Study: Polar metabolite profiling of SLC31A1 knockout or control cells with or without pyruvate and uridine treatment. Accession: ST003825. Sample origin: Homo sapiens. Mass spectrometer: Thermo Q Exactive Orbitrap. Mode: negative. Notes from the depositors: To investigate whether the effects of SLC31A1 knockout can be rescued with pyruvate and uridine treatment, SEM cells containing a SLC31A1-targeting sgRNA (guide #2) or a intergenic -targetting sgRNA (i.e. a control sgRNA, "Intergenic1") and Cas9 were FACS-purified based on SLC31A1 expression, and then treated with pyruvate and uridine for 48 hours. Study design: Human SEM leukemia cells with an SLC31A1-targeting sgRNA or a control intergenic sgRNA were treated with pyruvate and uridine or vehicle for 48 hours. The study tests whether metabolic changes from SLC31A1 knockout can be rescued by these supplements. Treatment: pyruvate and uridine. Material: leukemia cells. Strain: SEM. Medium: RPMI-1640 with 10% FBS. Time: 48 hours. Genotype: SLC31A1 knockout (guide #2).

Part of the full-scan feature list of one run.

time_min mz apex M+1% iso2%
9.44 127.051 1.4e5 - -
9.44 279.072 1.4e5 - -
9.44 394.065 1.4e5 - -
9.44 188.056 1.2e5 - -
9.44 227.202 9.6e4 - -
9.44 164.028 9.1e4 - -
9.44 303.054 8.9e4 - -
9.44 365.073 8.6e4 - -
9.46 214.049 1.3e6 - -
9.46 534.123 6.5e5 - -
9.46 76.970 5.3e5 - -
9.46 153.031 2.5e5 - -
9.46 367.090 1.3e5 - -
9.46 236.998 1.2e5 - -
9.46 129.030 1.1e5 - -
9.46 505.143 1.1e5 - -
9.46 152.035 1.1e5 - -
9.46 690.174 7.9e4 - -
9.46 94.030 7.7e4 - -
9.49 213.982 4.6e5 - -
9.49 114.020 2.2e5 - -
9.49 197.996 1.8e5 - -
9.49 240.051 7.8e4 - -
9.49 369.004 7.2e4 - -
9.51 329.112 1.8e5 37 -
9.51 154.028 4.8e5 - -
9.51 205.035 3.0e5 - -
9.51 401.016 3.0e5 - -
9.51 201.041 3.0e5 - -
9.51 358.092 3.0e5 - -
9.51 225.065 2.2e5 - -
9.51 228.064 1.3e5 - -
9.51 229.959 1.0e5 - -
9.51 100.012 9.2e4 - -
9.53 550.118 6.4e5 24 4
9.54 168.043 1.5e6 - -
9.54 218.036 4.3e5 - -
9.54 393.068 2.4e5 - -
9.54 242.080 2.4e5 - -
9.54 95.962 2.3e5 - -
9.54 280.036 2.1e5 - -
9.54 144.030 1.4e5 - -
9.54 123.056 1.4e5 - -
9.54 733.187 1.1e5 - -
9.54 114.056 1.1e5 - -
9.54 181.014 9.8e4 - -
9.54 163.052 9.1e4 - -
9.54 231.015 7.7e4 - -
9.56 374.086 5.6e5 16 8
9.56 132.030 1.5e6 - -
9.56 137.041 8.0e5 - -
9.56 78.959 7.8e5 - -
9.56 686.126 6.6e5 30 15
9.56 122.985 4.2e5 - -
9.56 118.051 2.0e5 - -
9.56 220.033 1.8e5 - -
9.56 226.084 1.1e5 - -
9.56 160.062 1.0e5 - -
9.56 153.946 9.4e4 - -
9.56 467.084 8.7e4 - -
9.59 534.122 1.2e6 - -
9.59 363.038 8.2e5 - -
9.59 359.043 7.4e5 - -
9.59 364.991 6.0e5 23 -
9.59 381.049 5.7e5 - -
9.59 346.057 5.2e5 - -
9.59 347.043 4.6e5 - -
9.59 334.047 4.1e5 - -
9.59 365.054 3.4e5 - -
9.59 259.985 3.1e5 - -
9.59 152.012 2.8e5 - -
9.59 331.049 2.6e5 - -
9.59 138.986 2.6e5 - -
9.59 307.989 2.2e5 - -
9.59 477.070 2.2e5 - -
9.59 362.042 2.1e5 - -
9.59 358.047 1.9e5 - -
9.59 197.977 1.9e5 - -
9.59 862.159 1.9e5 - -
9.59 525.037 1.6e5 13 -
9.59 151.051 1.6e5 - -
9.59 397.965 1.5e5 - -
9.59 155.035 1.5e5 - -
9.59 522.088 1.4e5 - -
9.59 345.047 1.4e5 - -
9.59 172.958 1.4e5 - -
9.59 191.029 1.2e5 - -
9.59 257.031 1.2e5 - -
9.59 118.999 1.2e5 - -
9.59 154.994 1.2e5 - -
9.59 131.083 1.2e5 - -
9.59 387.068 1.2e5 - -
9.59 116.983 1.1e5 - -
9.59 689.129 1.1e5 18 -
9.59 260.992 1.1e5 - -
9.59 274.000 1.0e5 - -
9.59 276.987 9.8e4 - -
9.59 249.025 9.6e4 - -
9.59 179.056 9.5e4 - -
9.59 394.052 9.5e4 - -
9.59 110.991 9.0e4 - -
9.59 397.099 8.2e4 - -
9.59 339.075 7.3e4 - -
9.61 307.065 9.5e5 8 20
9.61 153.990 2.1e5 - -
9.61 193.062 1.7e5 - -
9.61 283.067 1.5e5 - -
9.61 197.057 1.4e5 - -
9.61 196.062 1.2e5 - -
9.61 179.046 1.1e5 - -
9.61 154.047 1.0e5 - -
9.61 112.004 8.9e4 - -
9.61 286.051 8.1e4 - -
9.63 319.031 9.8e5 17 -
9.63 300.050 1.9e5 - -
9.63 503.132 1.0e5 - -
9.63 431.077 8.7e5 22 27
9.63 267.072 5.6e5 11 -
9.63 566.115 2.9e5 30 -
9.63 154.003 2.2e5 - -
9.63 353.073 1.8e5 - -
9.63 197.996 1.6e5 - -
9.63 469.084 1.3e5 - -
9.63 503.093 1.3e5 - -
9.63 405.086 1.2e5 - -
9.63 129.056 8.6e4 - -
9.65 475.067 7.9e5 24 -
9.65 247.094 1.1e5 - -
9.66 249.062 4.6e5 - -
9.66 291.084 4.6e5 14 -
9.66 251.024 3.8e5 - -
9.66 189.052 2.7e5 - -
9.66 274.057 2.7e5 4 -
9.66 353.054 2.3e5 - -
9.66 508.055 1.9e5 - -
9.66 413.066 1.4e5 21 -
9.66 392.053 1.2e5 - -
9.66 125.002 1.2e5 - -
9.66 171.139 1.1e5 - -
9.66 160.041 9.8e4 - -
9.66 330.051 9.7e4 - -
9.68 487.095 1.9e5 29 -
9.68 71.014 6.8e5 - -
9.68 124.040 1.4e5 - -
9.68 300.036 1.3e5 - -
9.68 568.131 1.1e5 - -
9.68 112.040 7.2e4 - -
9.70 675.075 7.2e4 - -
9.71 117.019 1.4e6 - -
9.71 193.036 1.0e6 - -
9.71 221.030 2.6e5 - -
9.71 213.002 1.1e5 - -
9.71 365.084 1.0e5 - -
9.71 156.996 1.0e5 - -
9.71 120.999 9.9e4 - -
9.71 397.000 7.2e4 - -
9.73 218.031 7.4e5 - -
9.73 363.035 5.9e5 18 -
9.73 395.084 3.5e5 - -
9.73 191.010 3.1e5 - -
9.73 147.023 2.5e5 - -
9.73 129.014 2.0e5 - -
9.73 197.977 1.9e5 - -
9.73 229.012 1.7e5 - -
9.73 337.078 1.6e5 - -
9.73 529.085 1.5e5 - -
9.73 318.047 1.2e5 - -
9.73 457.056 9.5e4 - -
9.73 394.070 9.4e4 - -
9.73 382.081 8.3e4 - -
9.73 439.111 8.2e4 - -
9.73 185.009 7.9e4 - -
9.73 169.008 7.2e4 - -
9.73 429.089 7.2e4 - -
9.75 359.063 4.1e5 17 -
9.75 584.125 3.0e5 28 8
9.75 523.074 1.6e5 - -
9.76 219.051 6.0e5 - -
9.76 88.012 4.2e5 - -
9.76 127.999 3.5e5 - -
9.76 423.040 2.0e5 - -
9.76 248.078 1.9e5 - -
9.76 174.013 1.3e5 - -
9.76 89.013 1.2e5 - -
9.76 405.029 1.2e5 - -
9.76 290.100 9.7e4 - -
9.76 411.079 9.1e4 - -
9.76 439.052 8.2e4 - -
9.76 125.995 8.0e4 - -
9.78 71.014 1.2e6 - -
9.78 136.040 2.7e5 - -
9.78 207.051 1.8e5 - -
9.78 377.018 9.6e4 - -
9.78 510.076 8.5e4 - -
9.78 230.986 8.2e4 - -
9.78 481.541 7.1e4 - -
9.81 275.041 1.3e6 11 -
9.81 365.054 9.2e5 - -
9.81 347.043 8.3e5 13 -
9.81 390.037 6.8e5 - -
